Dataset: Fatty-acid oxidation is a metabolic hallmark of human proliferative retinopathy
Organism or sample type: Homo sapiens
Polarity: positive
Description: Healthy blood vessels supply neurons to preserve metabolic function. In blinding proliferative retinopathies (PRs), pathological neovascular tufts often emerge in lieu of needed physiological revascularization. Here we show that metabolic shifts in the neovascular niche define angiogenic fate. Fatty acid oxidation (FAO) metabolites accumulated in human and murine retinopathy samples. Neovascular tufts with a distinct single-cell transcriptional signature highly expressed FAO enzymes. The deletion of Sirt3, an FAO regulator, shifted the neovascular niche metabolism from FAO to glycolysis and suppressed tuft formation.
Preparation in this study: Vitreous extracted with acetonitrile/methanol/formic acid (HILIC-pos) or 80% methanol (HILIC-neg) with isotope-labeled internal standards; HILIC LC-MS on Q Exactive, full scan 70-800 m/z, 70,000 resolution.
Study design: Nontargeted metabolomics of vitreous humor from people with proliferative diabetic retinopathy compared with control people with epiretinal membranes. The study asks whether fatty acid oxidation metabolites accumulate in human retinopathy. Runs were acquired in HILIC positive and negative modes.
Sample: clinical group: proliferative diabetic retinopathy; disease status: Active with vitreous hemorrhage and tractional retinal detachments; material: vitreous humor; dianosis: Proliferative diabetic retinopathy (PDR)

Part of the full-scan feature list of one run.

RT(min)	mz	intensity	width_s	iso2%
2.10	140.107	3.5e6	9	-
2.11	188.066	2.6e7	7	1
2.12	158.027	5.9e6	6	-
2.13	156.040	1.6e7	4	-
2.19	354.112	1.9e6	6	3
2.20	152.071	1.5e7	3	-
2.26	124.087	4.3e6	7	-
2.27	369.351	5.3e6	17	-
2.33	124.087	1.4e7	2	-
2.43	124.087	1.4e7	2	-
2.44	256.227	5.3e6	3	-
2.44	315.134	4.3e6	3	-
2.44	583.255	2.1e6	3	7
2.45	228.196	1.1e8	2	1
2.45	193.159	1.2e7	2	-
2.45	211.169	1.2e7	2	-
2.45	214.180	9.5e6	2	-
2.45	175.148	6.9e6	2	-
2.46	226.180	3.5e7	3	2
2.46	244.191	1.3e7	3	-
2.47	73.065	5.4e6	3	-
2.47	299.139	3.8e6	3	-
2.47	156.040	1.2e7	3	-
2.47	200.164	4.6e6	3	-
2.47	212.164	2.3e6	4	-
2.48	188.066	2.2e7	4	1
2.48	231.072	1.7e7	5	1
2.48	207.159	9.6e6	5	5
2.48	199.046	7.0e6	4	1
2.48	131.107	3.8e6	5	-
2.48	333.144	1.9e6	10	-
2.49	301.118	8.5e6	12	-
2.50	156.040	1.0e7	3	-
2.50	223.115	3.2e6	5	-
2.53	198.149	2.5e6	5	-
2.53	156.102	2.2e6	5	-
2.54	155.106	7.1e6	3	-
2.57	109.101	5.5e6	6	-
2.59	172.133	1.8e7	9	-
2.59	155.106	9.6e6	7	-
2.62	141.041	3.2e6	30	-
2.63	170.117	5.1e6	3	-
2.66	171.149	8.5e6	8	-
2.66	361.139	2.4e6	15	-
2.74	170.117	8.1e6	9	-
2.76	113.034	2.4e6	19	-
2.95	113.034	4.6e6	2	-
2.96	195.088	2.5e6	10	-
2.97	151.006	4.7e6	36	-
2.98	223.027	1.9e6	38	-
3.00	113.034	8.9e6	2	-
3.03	372.129	1.9e6	20	-
3.07	113.034	1.5e7	3	-
3.09	127.050	1.9e6	13	-
3.11	113.034	1.7e7	4	-
3.11	220.118	1.5e7	4	1
3.11	214.089	1.5e7	42	-
3.22	113.034	2.1e7	2	1
3.24	113.034	2.1e7	6	1
3.24	214.089	1.5e7	19	-
3.29	158.027	2.7e6	83	-
3.32	347.124	2.8e6	24	-
3.38	181.072	2.7e6	14	-
3.51	115.050	3.0e6	4	-
3.57	214.089	1.4e7	10	-
3.57	247.092	2.1e6	6	-
3.58	198.185	2.9e6	19	-
3.61	115.050	4.7e6	3	-
3.62	247.092	2.5e6	7	-
3.65	114.091	3.5e6	7	-
3.67	616.177	7.2e7	13	8
3.67	669.180	1.2e7	7	27
3.67	651.145	1.0e7	16	26
3.67	614.181	4.4e6	13	-
3.67	666.132	2.4e6	7	-
3.67	632.171	1.9e6	5	7
3.68	667.139	1.9e6	7	31
3.70	214.089	1.3e7	5	-
3.74	247.092	2.9e6	3	-
3.75	115.050	5.6e6	2	-
3.76	214.089	1.3e7	5	-
3.91	214.089	1.4e7	8	-
3.91	158.027	2.5e6	8	-
3.92	151.096	2.6e6	2	-
3.96	151.096	3.0e6	2	-
4.01	151.096	3.1e6	7	-
4.04	211.189	2.7e6	10	-
4.08	155.045	6.0e6	3	-
4.13	155.045	7.0e6	5	-
4.18	169.035	1.8e7	2	-
4.18	158.027	3.9e6	15	-
4.18	267.059	1.9e6	11	-
4.20	209.056	2.2e7	14	1
4.20	155.045	7.5e6	5	-
4.23	245.077	3.1e7	14	-
4.23	179.045	5.7e6	14	-
4.25	154.061	3.2e6	4	-
4.26	169.035	4.8e7	5	-
4.27	158.027	5.0e6	5	-
4.30	169.036	5.1e7	7	1
4.30	154.061	3.6e6	6	2
4.34	195.123	2.0e6	10	-
4.35	153.066	5.5e6	2	-
4.35	140.107	3.1e6	33	-
4.36	158.027	5.8e6	7	-
4.37	153.066	1.2e7	2	-
4.39	153.066	1.4e7	3	1
4.40	140.107	3.2e6	4	-
4.42	130.159	4.1e6	5	-
4.42	100.076	2.9e6	3	-
4.48	134.045	2.2e6	7	-
4.49	130.159	8.0e6	4	-
4.51	102.066	2.6e6	7	-
4.52	130.159	9.1e6	2	-
4.52	130.050	1.9e6	7	-
4.58	130.159	1.2e7	3	-
4.58	140.107	3.5e6	5	-
4.58	139.050	2.3e6	4	-
4.59	126.022	8.3e6	2	4
4.59	85.028	1.9e6	16	-
4.59	126.022	9.3e6	2	4
4.59	198.043	3.3e6	2	-
4.59	168.032	3.1e6	2	-
4.59	74.096	2.2e6	23	-
4.60	170.117	8.3e6	2	-
4.60	147.076	3.2e6	4	-
4.60	83.060	2.2e6	6	-
4.60	118.065	2.1e6	30	-
4.61	265.118	1.8e8	8	1
4.61	130.050	3.1e7	4	1
4.61	248.092	9.3e6	9	1
4.61	247.108	5.3e6	9	-
4.61	129.066	4.6e6	8	2
4.61	136.076	1.9e6	6	-
4.62	310.176	4.3e6	6	-
4.62	141.000	2.3e6	27	-
4.62	74.096	1.9e6	3	-
4.63	158.027	8.6e6	7	-
4.65	118.065	2.4e6	3	-
4.66	214.089	4.3e7	14	4
4.66	170.117	1.9e7	5	-
4.66	198.185	3.4e6	53	-
4.66	551.211	2.7e6	4	6
4.66	158.027	8.9e6	4	-
4.66	141.000	2.7e6	5	-
4.66	140.107	1.9e6	52	-
4.67	287.100	5.3e7	6	1
4.68	118.065	2.3e6	7	-
4.70	147.076	2.0e6	5	-
4.72	263.074	2.3e6	3	-
4.72	203.052	1.2e7	3	-
4.72	158.027	8.5e6	3	-
4.74	263.074	2.5e6	3	-
4.74	243.134	2.1e6	6	-
4.76	214.089	4.1e7	3	-
4.77	203.052	2.1e7	3	-
4.78	83.060	2.4e6	24	-
4.79	118.065	2.3e6	16	-
4.81	171.149	3.0e6	66	-
4.82	214.089	4.0e7	3	-
4.82	203.052	3.0e7	3	-
4.82	137.046	2.5e6	2	-
4.85	203.052	3.5e7	4	1
4.85	516.164	6.4e6	10	-
4.86	151.061	3.9e6	7	-
4.86	214.089	4.1e7	25	-
4.86	538.146	3.5e6	12	3
4.87	137.046	6.0e7	2	-
4.87	159.028	8.8e6	2	-
4.87	144.982	2.6e6	21	39
4.88	271.092	1.3e7	3	-
4.88	239.149	2.4e6	8	-
4.89	137.046	6.1e7	3	4
4.92	159.028	1.7e7	4	-
4.92	130.159	4.1e6	8	-
4.92	263.074	3.9e6	14	2
4.94	293.074	2.1e6	4	-
4.95	186.112	5.8e6	6	1
4.96	158.027	7.8e6	4	-
4.97	141.000	2.4e6	5	-
5.02	158.027	7.5e6	7	-
5.05	153.066	2.3e6	2	-
5.06	313.085	3.4e6	6	5
5.07	153.066	7.9e6	2	-
5.07	144.982	2.3e6	7	-
5.07	141.000	2.2e6	4	-
5.08	268.104	3.9e6	6	-
5.08	83.060	2.1e6	7	-
5.10	153.066	1.1e7	4	1
5.14	158.027	7.3e6	11	-
5.14	198.185	3.5e6	114	-
5.15	144.982	2.1e6	4	-
5.19	130.159	4.4e6	3	-
5.21	144.982	1.9e6	4	-
5.21	83.060	1.9e6	2	-
5.21	118.065	1.9e6	5	-
5.23	130.159	4.3e6	5	-
5.27	214.089	3.3e7	32	-
5.27	130.159	4.4e6	2	-
5.28	257.113	2.3e6	4	-
5.28	141.000	2.0e6	6	-
5.29	616.176	2.0e6	9	-
5.35	130.159	4.4e6	3	-
5.39	181.053	3.9e6	5	4
5.40	205.068	7.0e6	8	1
5.40	244.079	3.8e6	5	1
5.41	227.175	1.2e8	5	1
5.44	152.070	8.3e6	2	-
5.53	152.071	4.0e7	3	-
5.57	152.070	4.7e7	5	-
5.57	373.160	2.6e7	14	1
5.57	328.102	1.4e7	11	1
5.58	350.084	3.9e7	10	1
5.58	345.129	9.8e6	11	2
5.58	366.058	4.0e6	11	6
5.60	186.112	3.4e6	4	-
5.64	152.070	3.7e7	6	-
5.64	130.159	3.9e6	2	-
5.67	158.027	5.4e6	9	-
5.68	140.107	2.2e6	15	-
5.77	130.159	3.8e6	4	-
5.78	185.128	2.3e7	5	-
5.78	126.091	2.2e6	4	-
5.79	186.132	2.3e6	5	-
5.84	130.159	5.7e6	3	-
5.84	166.072	5.5e6	2	-
5.85	158.027	4.5e6	3	-
5.86	182.081	2.2e6	10	-
5.87	130.159	7.9e6	3	-
5.90	158.027	4.6e6	7	-
5.91	130.159	1.1e7	5	-
5.92	112.050	3.6e6	2	-
5.95	304.300	6.9e6	3	2
5.95	365.105	2.0e6	7	2
5.96	112.050	3.1e6	2	-
5.98	130.061	3.1e6	2	-
5.99	214.253	2.5e7	3	1
5.99	277.089	4.4e6	6	2
5.99	144.982	2.4e6	6	-
6.04	126.022	3.1e6	2	-
6.05	130.159	1.1e7	9	-
6.06	126.022	1.2e7	2	-
6.06	158.027	4.3e6	10	-
6.07	144.982	3.1e6	10	-
6.09	289.227	3.9e6	3	2
6.09	126.022	1.8e7	4	1
6.10	353.222	2.9e6	4	3
6.11	130.159	6.9e7	2	-
6.12	203.139	3.7e6	4	-
6.13	365.105	3.5e6	7	2
6.13	126.091	3.1e6	5	-
6.13	74.096	2.4e6	5	-
6.14	130.159	1.3e8	3	-
6.14	228.268	2.1e7	3	1
6.17	203.052	6.1e6	6	1
6.18	144.982	3.4e6	7	-
6.21	74.096	3.2e6	5	-
6.23	74.096	3.2e6	3	-
6.23	369.384	2.6e6	3	2
6.24	158.027	3.7e6	3	-
6.28	146.980	2.0e6	7	-
6.28	171.149	1.9e6	19	-
6.30	74.096	3.7e6	3	-
6.32	235.180	1.5e8	4	1
6.39	74.096	4.0e6	2	-
6.40	304.154	2.1e6	26	-
6.41	158.027	3.1e6	3	-
6.42	74.096	4.1e6	3	-
6.43	74.096	4.2e6	3	-
6.43	292.191	2.3e6	3	1
6.46	365.105	2.2e6	7	2
6.50	171.149	3.2e6	5	-
6.51	453.343	7.8e6	4	3
6.52	74.096	4.5e6	4	-
6.53	114.066	1.1e8	2	-
6.54	114.066	2.3e8	2	-
6.54	136.048	3.4e7	2	-
6.54	171.149	5.6e6	3	-
6.54	124.087	2.4e6	14	-
6.57	136.048	8.3e7	4	-
6.57	249.107	2.0e7	4	-
6.57	86.071	3.0e6	4	-
6.58	114.066	9.4e8	4	-
6.58	115.069	4.2e7	4	-
6.58	227.125	3.3e7	4	1
6.58	115.063	1.0e7	4	-
6.61	188.070	9.7e6	4	-
6.61	205.097	6.5e6	4	-
6.63	136.048	2.0e7	3	-
6.63	74.096	5.6e6	5	-
6.64	782.569	4.3e6	4	-
6.64	115.070	2.2e6	2	-
6.65	214.089	1.2e7	26	-
6.65	146.092	2.2e6	2	-
6.65	101.071	2.0e6	22	-
6.67	784.585	2.8e6	4	-
6.68	786.600	6.5e6	4	-
6.68	146.092	5.9e6	3	1
6.68	276.101	2.2e6	3	4
6.69	788.616	3.6e6	4	12
6.71	760.584	2.2e7	4	11
6.71	74.096	7.6e6	4	-
6.71	758.569	7.1e6	4	-
6.73	198.185	2.9e6	4	-
6.78	734.569	4.7e6	5	9
6.79	74.096	9.4e6	8	-
6.79	174.136	2.6e6	2	-
6.81	120.081	2.2e7	5	-
6.83	166.086	3.6e7	2	-
6.83	120.081	2.4e7	2	-
6.83	210.050	4.9e6	5	1
6.84	174.136	2.0e7	3	-
6.84	128.131	8.8e6	3	-
6.84	167.089	3.7e6	3	-
6.84	173.130	1.9e6	4	3
6.84	120.081	1.9e7	3	-
6.84	198.185	2.9e6	19	-
6.84	218.100	2.5e6	4	-
6.86	260.106	4.1e6	4	4
6.88	74.096	9.5e6	3	-
6.90	182.081	6.1e6	5	1
6.90	226.045	3.2e6	4	-
6.91	114.066	2.4e6	8	-
6.91	165.055	2.3e6	5	-
6.91	101.071	2.0e6	4	-
6.92	158.027	2.1e6	15	-
6.93	74.096	1.0e7	5	-
6.97	74.096	1.0e7	2	-
6.97	101.071	2.1e6	10	1
6.98	74.096	1.0e7	2	-
6.99	74.096	1.0e7	2	-
7.01	74.096	1.0e7	9	-
7.04	132.102	3.3e6	2	-
7.05	86.096	3.1e6	2	-
7.06	132.102	2.8e7	5	-
7.07	86.096	1.4e7	5	-
7.08	86.096	1.3e7	3	-
7.08	176.066	5.8e6	4	-
7.08	114.066	2.1e6	7	-
7.10	214.089	1.1e7	2	-
7.12	150.058	2.1e6	2	-
7.12	214.089	1.1e7	6	-
7.15	150.058	6.5e6	3	4
7.15	198.185	3.0e6	6	-
7.15	133.032	2.6e6	4	4
7.15	194.022	2.2e6	4	4
7.17	192.159	8.8e6	4	-
7.18	176.065	2.1e6	3	-
7.19	172.133	1.5e8	4	-
7.19	154.122	1.8e7	3	-
7.19	173.136	1.5e7	4	-
7.19	194.115	1.1e7	4	1
7.20	154.123	1.5e7	3	-
7.21	86.096	9.6e6	4	-
7.21	176.066	4.0e6	3	-
7.22	74.096	1.5e7	3	-
7.24	74.096	1.8e7	2	-
7.24	132.102	1.5e7	4	-
7.24	214.089	1.1e7	2	-
7.26	74.096	1.8e7	3	-
7.26	214.089	1.2e7	2	-
7.26	158.027	2.1e6	5	-
7.27	74.096	1.4e7	3	-
7.28	226.951	3.4e6	3	-
7.30	214.089	1.1e7	7	-
7.31	703.574	2.3e6	3	8
7.32	226.951	7.3e7	2	1
7.32	725.556	3.2e6	4	9
7.34	90.977	7.2e7	2	-
7.35	158.964	1.0e8	4	1
7.36	226.951	2.9e8	5	1
7.36	90.977	7.9e7	5	1
7.36	130.109	5.0e7	4	-
7.36	294.939	1.2e7	3	2
7.36	770.850	8.8e6	5	5
7.37	90.977	8.5e7	2	-
7.37	430.914	5.1e7	5	2
7.37	362.926	4.7e7	5	2
7.37	498.901	2.4e7	5	3
7.37	566.888	1.7e7	5	3
7.37	634.876	1.2e7	5	4
7.37	702.863	1.0e7	5	4
7.39	158.964	1.1e8	4	-
7.40	90.977	6.2e7	3	-
7.44	214.089	1.1e7	3	-
7.46	158.027	2.3e6	5	-
7.47	165.113	1.9e6	8	-
7.48	88.076	7.7e6	4	-
7.48	74.096	6.3e6	6	-
7.49	72.081	1.2e7	2	-
7.50	162.050	1.6e7	4	-
7.50	298.025	6.4e6	5	1
7.50	126.136	4.4e6	2	-
7.51	369.098	4.1e6	4	-
7.52	118.086	2.4e7	4	-
7.52	72.081	2.3e7	2	-
7.52	126.136	9.9e6	3	1
7.52	286.201	3.9e6	4	1
7.53	80.131	7.1e6	3	-
7.53	170.100	4.3e6	5	1
